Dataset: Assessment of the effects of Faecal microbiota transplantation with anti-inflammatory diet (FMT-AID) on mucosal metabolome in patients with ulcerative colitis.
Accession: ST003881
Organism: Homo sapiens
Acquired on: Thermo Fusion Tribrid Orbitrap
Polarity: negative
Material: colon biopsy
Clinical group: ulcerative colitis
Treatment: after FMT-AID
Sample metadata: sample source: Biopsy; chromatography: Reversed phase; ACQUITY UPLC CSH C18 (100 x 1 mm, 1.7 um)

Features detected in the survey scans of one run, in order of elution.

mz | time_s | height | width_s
599.3434 | 606 | 8.2e4 | 7
427.2622 | 606 | 6.7e4 | 11
367.1915 | 606 | 4.7e4 | 7
480.3344 | 606 | 2.2e4 | 20
273.2074 | 606 | 1.7e4 | 12
302.6336 | 606 | 1.7e4 | 52
168.0302 | 606 | 1.3e4 | 80
255.1603 | 606 | 1.1e4 | 14
117.9248 | 606 | 1.0e4 | 21
347.1995 | 608 | 1.5e5 | 9
271.1916 | 608 | 1.1e5 | 9
379.1581 | 608 | 1.0e5 | 20
243.1967 | 608 | 8.5e4 | 11
393.2648 | 608 | 6.0e4 | 7
283.1916 | 608 | 3.6e4 | 20
325.2384 | 608 | 2.4e4 | 20
781.5640 | 608 | 2.3e4 | 7
520.3278 | 608 | 2.2e4 | 7
457.2575 | 608 | 1.9e4 | 12
389.2698 | 609 | 1.3e5 | 9
247.1705 | 609 | 5.3e4 | 7
405.2858 | 609 | 5.0e4 | 7
117.9189 | 609 | 3.5e4 | 94
349.2384 | 609 | 3.3e4 | 27
91.0134 | 609 | 3.1e4 | 30
239.0675 | 609 | 2.9e4 | 7
255.1967 | 609 | 2.0e4 | 29
642.3955 | 609 | 1.2e4 | 9
337.2060 | 609 | 1.2e4 | 59
645.3397 | 611 | 9.0e4 | 7
505.3535 | 611 | 8.3e4 | 7
415.2702 | 611 | 7.7e4 | 9
389.2370 | 611 | 5.2e4 | 14
257.2124 | 611 | 4.2e4 | 11
470.3488 | 611 | 3.2e4 | 7
377.2101 | 611 | 3.0e4 | 9
477.3229 | 611 | 1.4e4 | 21
424.1561 | 611 | 1.3e4 | 12
564.3306 | 611 | 1.0e4 | 14
315.1966 | 613 | 7.9e4 | 9
402.3590 | 613 | 6.5e4 | 7
466.1665 | 613 | 4.4e4 | 18
452.3149 | 613 | 2.9e4 | 16
414.3227 | 613 | 1.9e4 | 25
112.0515 | 613 | 1.8e4 | 279
621.3061 | 613 | 1.6e4 | 52
325.1482 | 613 | 1.5e4 | 34
199.0976 | 613 | 1.4e4 | 29
543.3160 | 613 | 1.3e4 | 32
371.1995 | 615 | 1.6e5 | 9
144.9233 | 615 | 1.4e5 | 93
467.3492 | 615 | 1.2e5 | 7
281.2124 | 615 | 1.1e5 | 7
483.2729 | 615 | 9.2e4 | 77
410.2315 | 615 | 7.3e4 | 11
229.1810 | 615 | 6.7e4 | 11
417.2290 | 615 | 6.6e4 | 9
427.1639 | 615 | 3.2e4 | 14
392.2291 | 615 | 2.8e4 | 87
553.2953 | 615 | 2.6e4 | 14
353.2157 | 615 | 2.3e4 | 53
171.1026 | 615 | 2.2e4 | 86
408.1611 | 615 | 2.1e4 | 20
355.1952 | 615 | 2.0e4 | 87
479.3741 | 615 | 1.3e4 | 7
189.9315 | 615 | 1.3e4 | 25
304.1557 | 615 | 1.2e4 | 11
178.9490 | 615 | 1.1e4 | 12
357.2284 | 615 | 1.1e4 | 14
405.2777 | 615 | 1.1e4 | 94
337.2386 | 617 | 1.0e5 | 16
447.3117 | 617 | 6.5e4 | 7
493.3173 | 617 | 5.5e4 | 12
377.2731 | 617 | 3.5e4 | 46
327.1639 | 617 | 2.7e4 | 64
395.1996 | 617 | 2.3e4 | 11
314.1679 | 617 | 2.2e4 | 69
249.1532 | 617 | 2.0e4 | 66
157.0869 | 617 | 1.9e4 | 64
546.2822 | 617 | 1.7e4 | 41
325.1957 | 617 | 1.5e4 | 27
127.0148 | 617 | 1.0e4 | 18
361.2383 | 618 | 1.1e5 | 18
380.2210 | 618 | 5.1e4 | 7
477.2496 | 618 | 5.1e4 | 11
276.1971 | 618 | 5.0e4 | 7
305.2123 | 618 | 4.6e4 | 14
323.2230 | 618 | 1.9e4 | 12
353.1795 | 618 | 1.8e4 | 82
102.9333 | 618 | 1.7e4 | 21
742.5408 | 618 | 1.7e4 | 32
128.9594 | 618 | 1.3e4 | 20
235.9262 | 618 | 1.2e4 | 14
198.9316 | 618 | 1.2e4 | 16
450.2708 | 618 | 1.2e4 | 27
162.9823 | 618 | 1.2e4 | 153
523.3644 | 618 | 1.1e4 | 14
439.2255 | 618 | 1.1e4 | 9
804.5770 | 620 | 1.6e5 | 32
599.3205 | 620 | 1.5e5 | 77
